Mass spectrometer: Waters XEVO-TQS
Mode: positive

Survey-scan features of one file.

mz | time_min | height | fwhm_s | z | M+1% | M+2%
301.988 | 5.38 | 3.7e6 | 12 | - | - | -
117.013 | 5.38 | 3.7e6 | 42 | - | - | -
94.612 | 5.38 | 2.6e6 | 28 | - | - | -
110.101 | 5.38 | 2.4e6 | 89 | - | - | -
113.173 | 5.38 | 2.2e6 | 13 | - | - | -
123.798 | 5.38 | 2.1e6 | 23 | - | - | -
125.846 | 5.38 | 2.1e6 | 14 | - | - | -
101.716 | 5.38 | 2.0e6 | 12 | - | - | -
98.708 | 5.40 | 7.4e6 | 97 | - | - | -
179.034 | 5.40 | 3.6e6 | 26 | - | - | -
302.116 | 5.40 | 3.3e6 | 12 | - | - | -
153.240 | 5.40 | 2.7e6 | 21 | - | - | -
72.082 | 5.40 | 2.3e6 | 17 | - | - | -
164.953 | 5.40 | 2.2e6 | 4 | - | - | -
138.903 | 5.40 | 2.2e6 | 11 | - | - | -
82.515 | 5.40 | 2.1e6 | 43 | - | - | -
101.844 | 5.40 | 2.0e6 | 11 | - | - | -
56.529 | 5.41 | 2.4e6 | 54 | - | - | -
80.722 | 5.41 | 2.4e6 | 48 | - | - | -
173.658 | 5.41 | 2.3e6 | 11 | - | - | -
301.732 | 5.41 | 2.3e6 | 13 | - | - | -
81.106 | 5.41 | 2.2e6 | 21 | - | - | -
110.549 | 5.43 | 3.5e6 | 12 | - | - | -
219.166 | 5.43 | 2.1e6 | 19 | - | - | -
174.298 | 5.45 | 2.7e6 | 16 | - | - | -
111.893 | 5.45 | 2.1e6 | 27 | - | - | -
218.717 | 5.45 | 2.0e6 | 26 | - | - | -
219.102 | 5.45 | 2.0e6 | 30 | - | - | -
99.284 | 5.46 | 3.5e6 | 8 | - | - | -
173.978 | 5.46 | 3.2e6 | 7 | - | - | -
174.042 | 5.46 | 2.9e6 | 12 | - | - | -
173.786 | 5.46 | 2.5e6 | 9 | - | - | -
179.226 | 5.46 | 2.3e6 | 19 | - | - | -
80.658 | 5.46 | 2.1e6 | 37 | - | - | -
95.764 | 5.48 | 4.2e6 | 8 | - | - | -
84.051 | 5.48 | 3.2e6 | 41 | - | - | -
173.914 | 5.48 | 2.7e6 | 8 | - | - | -
68.946 | 5.48 | 2.4e6 | 28 | - | - | -
112.917 | 5.48 | 2.3e6 | 10 | - | - | -
173.722 | 5.48 | 2.1e6 | 13 | - | - | -
71.762 | 5.48 | 2.0e6 | 36 | - | - | -
174.234 | 5.48 | 2.0e6 | 23 | - | - | -
218.910 | 5.48 | 2.0e6 | 38 | - | - | -
82.003 | 5.48 | 1.9e6 | 29 | - | - | -
98.900 | 5.50 | 8.5e6 | 93 | - | - | -
97.812 | 5.50 | 3.4e6 | 34 | - | - | -
85.139 | 5.50 | 2.5e6 | 8 | - | - | -
154.648 | 5.50 | 2.1e6 | 12 | - | - | -
174.106 | 5.50 | 2.0e6 | 14 | - | - | -
173.850 | 5.50 | 1.9e6 | 18 | - | - | -
140.247 | 5.51 | 4.9e6 | 18 | - | - | -
68.818 | 5.51 | 2.0e6 | 11 | - | - | -
57.489 | 5.53 | 2.3e6 | 58 | - | - | -
123.606 | 5.53 | 2.1e6 | 70 | - | - | -
110.229 | 5.56 | 2.7e6 | 68 | - | - | -
122.134 | 5.56 | 2.0e6 | 15 | - | - | -
152.920 | 5.58 | 3.8e6 | 11 | - | - | -
68.754 | 5.58 | 2.8e6 | 23 | - | - | -
179.290 | 5.58 | 2.4e6 | 19 | - | - | -
94.548 | 5.58 | 2.4e6 | 13 | - | - | -
164.825 | 5.58 | 2.3e6 | 14 | - | - | -
123.158 | 5.58 | 2.2e6 | 27 | - | - | -
153.304 | 5.58 | 2.2e6 | 38 | - | - | -
138.967 | 5.58 | 1.9e6 | 25 | - | - | -
83.987 | 5.60 | 3.8e6 | 18 | - | - | -
152.728 | 5.61 | 3.5e6 | 11 | - | - | -
55.568 | 5.61 | 2.3e6 | 31 | - | - | -
55.632 | 5.61 | 2.1e6 | 30 | - | - | -
138.903 | 5.61 | 2.1e6 | 15 | - | - | -
96.660 | 5.63 | 3.2e6 | 15 | - | - | -
95.636 | 5.63 | 2.6e6 | 40 | - | - | -
178.714 | 5.63 | 2.2e6 | 52 | - | - | -
109.845 | 5.65 | 3.0e6 | 32 | - | - | -
98.324 | 5.65 | 2.6e6 | 49 | - | - | -
71.762 | 5.65 | 2.3e6 | 9 | - | - | -
160.985 | 5.66 | 2.9e6 | 11 | - | - | -
84.243 | 5.66 | 2.9e6 | 12 | - | - | -
142.999 | 5.66 | 2.7e6 | 9 | - | - | -
148.888 | 5.66 | 2.2e6 | 15 | - | - | -
112.981 | 5.68 | 2.2e6 | 33 | - | - | -
80.914 | 5.68 | 2.1e6 | 104 | - | - | -
279.522 | 5.70 | 2.7e6 | 9 | - | - | -
164.761 | 5.70 | 2.6e6 | 4 | - | - | -
142.807 | 5.70 | 2.3e6 | 6 | - | - | -
58.449 | 5.70 | 2.1e6 | 82 | - | - | -
95.252 | 5.71 | 3.0e6 | 14 | - | - | -
149.080 | 5.73 | 2.4e6 | 13 | - | - | -
279.714 | 5.73 | 2.0e6 | 44 | - | - | -
137.943 | 5.75 | 2.6e6 | 23 | - | - | -
142.743 | 5.75 | 2.3e6 | 73 | - | - | -
70.290 | 5.75 | 2.3e6 | 24 | - | - | -
161.049 | 5.75 | 2.0e6 | 14 | - | - | -
84.307 | 5.76 | 2.6e6 | 73 | - | - | -
123.094 | 5.76 | 2.0e6 | 11 | - | - | -
58.321 | 5.76 | 2.0e6 | 20 | - | - | -
83.539 | 5.76 | 1.9e6 | 82 | - | - | -
111.765 | 5.76 | 1.9e6 | 46 | - | - | -
154.776 | 5.78 | 2.5e6 | 45 | - | - | -
148.952 | 5.78 | 2.4e6 | 52 | - | - | -
154.968 | 5.78 | 2.3e6 | 62 | - | - | -
